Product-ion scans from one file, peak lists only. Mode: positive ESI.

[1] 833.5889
strong (>30%): 184.073 833.586
medium (5-30%): 185.076

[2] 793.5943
strong (>30%): 184.073 793.592
medium (5-30%): 185.076

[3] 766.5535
strong (>30%): 184.072 625.518
medium (5-30%): 339.288 626.519 766.564

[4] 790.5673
strong (>30%): 184.073 790.573

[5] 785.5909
strong (>30%): 184.073 785.590
medium (5-30%): 185.076

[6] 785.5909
strong (>30%): 184.073 785.589
medium (5-30%): 185.076

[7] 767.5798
strong (>30%): 184.073 767.578
medium (5-30%): 185.076

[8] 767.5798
strong (>30%): 184.073 767.578
medium (5-30%): 185.076
weak (<5%): 626.521

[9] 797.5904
strong (>30%): 184.073 797.588
medium (5-30%): 185.076

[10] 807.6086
strong (>30%): 184.073

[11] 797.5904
strong (>30%): 184.073 797.588
medium (5-30%): 185.075

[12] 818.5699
strong (>30%): 818.570
medium (5-30%): 146.981 184.073 635.499 759.491
weak (<5%): 86.096 185.079 760.493

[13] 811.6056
strong (>30%): 184.073 811.604
medium (5-30%): 185.076

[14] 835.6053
strong (>30%): 184.073 835.604
medium (5-30%): 185.075

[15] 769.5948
strong (>30%): 184.073 769.594
medium (5-30%): 185.076

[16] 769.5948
strong (>30%): 184.073 769.594
medium (5-30%): 185.076

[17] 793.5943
strong (>30%): 184.072 793.592
medium (5-30%): 185.074

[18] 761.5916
strong (>30%): 184.073 761.590
medium (5-30%): 185.076

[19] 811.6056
strong (>30%): 184.073 811.602
medium (5-30%): 185.076

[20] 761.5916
strong (>30%): 184.073 761.589
medium (5-30%): 185.076

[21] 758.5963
strong (>30%): 184.072
medium (5-30%): 86.097 185.073

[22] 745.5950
strong (>30%): 184.073 745.594
medium (5-30%): 185.075

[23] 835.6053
strong (>30%): 184.073 835.604
medium (5-30%): 185.079

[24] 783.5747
strong (>30%): 783.570
medium (5-30%): 146.981 184.072 600.502 724.495
weak (<5%): 86.096 578.521 599.498 723.494 725.500

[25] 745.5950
strong (>30%): 184.072 745.593
medium (5-30%): 185.075
weak (<5%): 86.096

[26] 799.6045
strong (>30%): 184.072 799.602
medium (5-30%): 185.076

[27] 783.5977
strong (>30%): 184.073
medium (5-30%): 724.495

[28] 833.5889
strong (>30%): 833.585
medium (5-30%): 184.072 650.521 774.510
weak (<5%): 86.097 146.981 649.514 773.508 775.511

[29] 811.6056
strong (>30%): 184.073 811.603
medium (5-30%): 185.076

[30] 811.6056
strong (>30%): 184.073 811.603
medium (5-30%): 185.076

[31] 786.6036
strong (>30%): 184.073 786.601

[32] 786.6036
strong (>30%): 184.073 786.601

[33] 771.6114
strong (>30%): 184.073 771.609
medium (5-30%): 185.076

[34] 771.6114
strong (>30%): 184.073 771.607
medium (5-30%): 185.075

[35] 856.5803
strong (>30%): 856.580
medium (5-30%): 86.095 797.506
weak (<5%): 91.053 146.981 651.525 652.532 673.511 674.524 737.973 798.426 798.513 798.805 851.489

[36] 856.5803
strong (>30%): 856.582
medium (5-30%): 71.074 86.095 673.520 797.507
weak (<5%): 146.980 542.449 651.514 674.712 675.697 798.500

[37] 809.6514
strong (>30%): 184.073
weak (<5%): 809.645

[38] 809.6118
strong (>30%): 184.073

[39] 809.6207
strong (>30%): 184.072

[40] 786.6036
strong (>30%): 184.073 786.600

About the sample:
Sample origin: Homo sapiens
Instrument: 6545 Q-TOF LC/MS
Project: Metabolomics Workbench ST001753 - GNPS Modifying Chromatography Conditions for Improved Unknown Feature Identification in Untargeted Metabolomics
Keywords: GNPS
